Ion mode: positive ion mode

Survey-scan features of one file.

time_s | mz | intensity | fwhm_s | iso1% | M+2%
1020 | 577.548 | 6.6e1 | 2 | - | -
1020 | 361.316 | 2.4e1 | 3 | - | -
1020 | 642.593 | 7.5e1 | 4 | - | -
1021 | 558.499 | 6.7e1 | 7 | - | -
1021 | 565.526 | 6.4e1 | 6 | - | -
1021 | 514.518 | 5.4e1 | 8 | - | -
1022 | 692.714 | 8.3e1 | 3 | - | -
1022 | 265.964 | 8.1e1 | 3 | - | -
1022 | 482.465 | 5.7e1 | 4 | - | -
1022 | 672.632 | 7.5e1 | 4 | - | -
1022 | 482.455 | 5.8e1 | 6 | - | -
1022 | 544.483 | 5.0e1 | 4 | - | -
1022 | 717.692 | 3.2e1 | 3 | - | -
1023 | 539.530 | 7.9e1 | 6 | - | -
1023 | 684.646 | 6.6e1 | 3 | - | -
1023 | 521.494 | 5.0e1 | 4 | - | -
1023 | 517.430 | 3.5e1 | 4 | - | -
1023 | 600.546 | 7.3e1 | 4 | - | -
1024 | 549.510 | 7.7e1 | 6 | - | -
1024 | 702.840 | 6.7e1 | 3 | - | -
1024 | 634.868 | 6.6e1 | 5 | - | -
1024 | 355.291 | 4.5e1 | 4 | - | -
1024 | 671.620 | 3.7e1 | 5 | - | -
1024 | 411.343 | 3.4e1 | 4 | - | -
1024 | 362.933 | 7.6e1 | 4 | - | -
1024 | 528.532 | 6.2e1 | 3 | - | -
1025 | 487.377 | 6.9e1 | 4 | - | -
1025 | 744.689 | 2.2e1 | 3 | - | -
1026 | 770.843 | 6.6e1 | 8 | - | -
1026 | 736.496 | 5.0e1 | 5 | - | -
1026 | 103.960 | 3.2e1 | 6 | - | -
1027 | 640.648 | 6.6e1 | 6 | - | -
1027 | 129.991 | 4.3e1 | 10 | - | -
1028 | 614.553 | 8.1e1 | 4 | - | -
1028 | 639.664 | 6.2e1 | 7 | - | -
1028 | 516.450 | 4.1e1 | 3 | - | -
1028 | 393.298 | 3.2e1 | 5 | - | -
1028 | 584.598 | 7.0e1 | 7 | - | -
1028 | 543.426 | 2.6e1 | 4 | - | -
1028 | 683.594 | 2.5e1 | 4 | - | -
1029 | 549.492 | 6.0e1 | 3 | - | -
1029 | 752.510 | 3.9e1 | 3 | - | -
1029 | 557.454 | 3.3e1 | 5 | - | -
1029 | 413.269 | 7.5e1 | 3 | - | -
1029 | 494.469 | 6.5e1 | 8 | - | -
1029 | 506.474 | 6.5e1 | 5 | - | -
1030 | 611.620 | 8.2e1 | 5 | - | -
1030 | 670.634 | 6.8e1 | 7 | - | -
1030 | 542.529 | 5.0e1 | 5 | - | -
1030 | 584.481 | 4.3e1 | 3 | - | -
1030 | 673.652 | 6.6e1 | 7 | - | -
1030 | 541.542 | 5.5e1 | 4 | - | -
1030 | 1110.786 | 2.4e1 | 6 | - | -
1031 | 484.473 | 5.8e1 | 2 | - | -
1031 | 406.334 | 5.8e1 | 9 | - | -
1031 | 746.763 | 4.0e1 | 5 | - | -
1031 | 537.513 | 7.7e1 | 3 | - | -
1031 | 665.676 | 7.2e1 | 4 | - | -
1031 | 498.496 | 6.2e1 | 6 | - | -
1031 | 559.473 | 5.5e1 | 5 | - | -
1032 | 492.450 | 4.7e1 | 6 | - | -
1032 | 713.684 | 3.5e1 | 4 | - | -
1033 | 656.615 | 7.8e1 | 5 | - | -
1033 | 714.700 | 5.1e1 | 7 | - | -
1034 | 600.556 | 8.0e1 | 4 | - | -
1034 | 702.667 | 6.3e1 | 5 | - | -
1034 | 677.676 | 5.9e1 | 5 | - | -
1035 | 686.652 | 7.8e1 | 5 | - | -
1036 | 525.509 | 7.5e1 | 5 | - | -
1036 | 615.552 | 4.9e1 | 4 | - | -
1037 | 704.696 | 8.0e1 | 5 | - | -
1037 | 500.501 | 4.3e1 | 5 | - | -
1037 | 700.676 | 7.2e1 | 6 | - | -
1037 | 559.502 | 5.2e1 | 6 | - | -
1037 | 653.674 | 4.7e1 | 4 | - | -
1037 | 129.990 | 4.6e1 | 9 | - | -
1037 | 497.483 | 3.9e1 | 7 | - | -
1038 | 702.677 | 7.2e1 | 4 | - | -
1038 | 338.350 | 5.0e1 | 4 | - | -
1038 | 877.865 | 3.1e1 | 4 | - | -
1038 | 520.488 | 8.0e1 | 6 | - | -
1038 | 724.674 | 3.2e1 | 7 | - | -
1039 | 544.560 | 3.5e1 | 4 | - | -
1039 | 701.709 | 2.7e1 | 4 | - | -
1039 | 357.265 | 2.3e1 | 5 | - | -
1039 | 539.532 | 8.3e1 | 6 | - | -
1039 | 666.689 | 7.4e1 | 4 | - | -
1040 | 906.835 | 5.3e1 | 4 | - | -
1040 | 682.705 | 4.3e1 | 5 | - | -
1040 | 543.530 | 3.3e1 | 5 | - | -
1040 | 577.553 | 7.7e1 | 5 | - | -
1040 | 734.783 | 6.5e1 | 7 | - | -
1040 | 698.666 | 6.2e1 | 9 | - | -
1041 | 680.702 | 7.7e1 | 7 | - | -
1041 | 659.625 | 6.9e1 | 3 | - | -
1041 | 413.284 | 6.5e1 | 4 | - | -
1041 | 146.983 | 4.6e1 | 5 | - | -
1042 | 770.850 | 8.2e1 | 5 | - | -
1042 | 838.835 | 7.2e1 | 5 | - | -
1042 | 696.627 | 4.8e1 | 3 | - | -
1043 | 533.471 | 6.7e1 | 5 | - | -
1043 | 742.711 | 4.5e1 | 4 | - | -
1043 | 572.520 | 7.2e1 | 9 | - | -
1043 | 529.420 | 4.1e1 | 4 | - | -
1044 | 561.518 | 8.0e1 | 10 | - | -
1044 | 102.089 | 3.2e1 | 14 | - | -
1044 | 537.513 | 7.8e1 | 3 | - | -
1044 | 466.429 | 3.0e1 | 5 | - | -
1045 | 498.500 | 7.0e1 | 7 | - | -
1045 | 730.723 | 4.6e1 | 5 | - | -
1045 | 974.799 | 4.5e1 | 11 | - | -
1045 | 503.432 | 2.9e1 | 4 | - | -
1046 | 530.863 | 3.6e1 | 4 | - | -
1046 | 516.437 | 2.4e1 | 4 | - | -
1046 | 537.906 | 4.8e1 | 3 | - | -
1047 | 589.542 | 7.6e1 | 6 | - | -
1047 | 716.708 | 5.4e1 | 4 | - | -
1047 | 533.533 | 3.5e1 | 3 | - | -
1048 | 614.565 | 8.3e1 | 3 | - | -
1048 | 605.884 | 5.0e1 | 3 | - | -
1048 | 517.439 | 3.7e1 | 3 | - | -
1048 | 469.930 | 7.2e1 | 7 | - | -
1048 | 492.455 | 4.7e1 | 7 | - | -
1048 | 571.459 | 3.6e1 | 4 | - | -
1049 | 583.582 | 8.2e1 | 8 | - | -
1049 | 684.636 | 6.6e1 | 3 | - | -
1049 | 528.533 | 6.8e1 | 3 | - | -
1049 | 464.407 | 2.8e1 | 4 | - | -
1051 | 546.505 | 7.9e1 | 5 | - | -
1051 | 514.511 | 5.6e1 | 5 | - | -
1051 | 146.985 | 4.2e1 | 4 | - | -
1051 | 341.262 | 2.3e1 | 3 | - | -
1052 | 647.623 | 7.5e1 | 4 | - | -
1052 | 906.819 | 7.5e1 | 10 | - | -
1052 | 102.089 | 3.0e1 | 3 | - | -
1052 | 558.485 | 6.1e1 | 4 | - | -
1052 | 326.858 | 2.7e1 | 4 | - | -
1052 | 103.958 | 2.2e1 | 5 | - | -
1053 | 561.520 | 7.3e1 | 9 | - | -
1053 | 518.467 | 6.2e1 | 8 | - | -
1053 | 629.579 | 5.5e1 | 7 | - | -
1053 | 504.439 | 4.8e1 | 8 | - | -
1053 | 521.491 | 4.7e1 | 4 | - | -
1053 | 732.684 | 3.9e1 | 6 | - | -
1053 | 507.460 | 3.7e1 | 5 | - | -
1054 | 533.477 | 5.4e1 | 6 | - | -
1054 | 686.660 | 7.7e1 | 4 | - | -
1054 | 129.992 | 4.6e1 | 4 | - | -
1056 | 577.546 | 7.2e1 | 4 | - | -
1056 | 542.563 | 6.7e1 | 3 | - | -
1056 | 492.431 | 4.1e1 | 4 | - | -
1059 | 508.484 | 6.2e1 | 4 | - | -
1059 | 431.925 | 4.3e1 | 6 | - | -
1059 | 598.843 | 3.3e1 | 3 | - | -
1059 | 706.732 | 4.9e1 | 5 | - | -
1060 | 685.428 | 5.0e1 | 6 | - | -
1060 | 1722.521 | 4.9e1 | 9 | - | -
1060 | 1043.743 | 3.3e1 | 4 | - | -
1060 | 555.538 | 5.2e1 | 5 | - | -
1061 | 682.616 | 3.5e1 | 5 | - | -
1061 | 1043.917 | 3.3e1 | 4 | - | -
1061 | 1074.860 | 2.9e1 | 4 | - | -
1061 | 1693.564 | 2.7e1 | 5 | - | -
1062 | 635.620 | 7.9e1 | 7 | - | -
1062 | 665.666 | 5.8e1 | 5 | - | -
1062 | 686.637 | 5.0e1 | 4 | - | -
1062 | 726.688 | 3.4e1 | 4 | - | -
1062 | 658.606 | 7.8e1 | 5 | - | -
1062 | 647.627 | 7.5e1 | 9 | - | -
1062 | 1006.750 | 6.1e1 | 7 | - | -
1063 | 1210.760 | 4.3e1 | 4 | - | -
1063 | 922.818 | 3.7e1 | 5 | - | -
1064 | 1013.801 | 6.5e1 | 5 | - | -
1064 | 549.517 | 6.8e1 | 7 | - | -
1064 | 558.484 | 4.8e1 | 3 | - | -
1064 | 854.812 | 4.1e1 | 6 | - | -
1064 | 480.466 | 4.0e1 | 4 | - | -
1064 | 504.465 | 3.8e1 | 6 | - | -
1065 | 587.487 | 4.0e1 | 5 | - | -
1065 | 673.888 | 7.7e1 | 6 | - | -
1065 | 508.482 | 7.4e1 | 2 | - | -
1065 | 520.495 | 5.9e1 | 3 | - | -
1065 | 129.991 | 4.4e1 | 3 | - | -
1066 | 530.848 | 3.6e1 | 3 | - | -
1066 | 547.487 | 6.4e1 | 4 | - | -
1066 | 573.507 | 4.8e1 | 4 | - | -
1067 | 593.571 | 8.4e1 | 6 | - | -
1067 | 563.537 | 7.4e1 | 5 | - | -
1067 | 639.645 | 6.2e1 | 3 | - | -
1067 | 643.572 | 4.6e1 | 4 | - | -
1067 | 541.536 | 6.2e1 | 5 | - | -
1069 | 667.667 | 5.1e1 | 4 | - | -
1070 | 230.879 | 3.2e1 | 4 | - | -
1071 | 158.007 | 4.7e1 | 7 | - | -
1071 | 126.970 | 4.9e1 | 5 | - | -
1071 | 127.460 | 2.5e1 | 4 | - | -
1072 | 363.798 | 7.8e1 | 6 | - | -
1072 | 148.469 | 3.0e1 | 10 | - | -
1072 | 139.020 | 2.1e1 | 5 | - | -
1074 | 394.784 | 3.7e1 | 2 | - | -
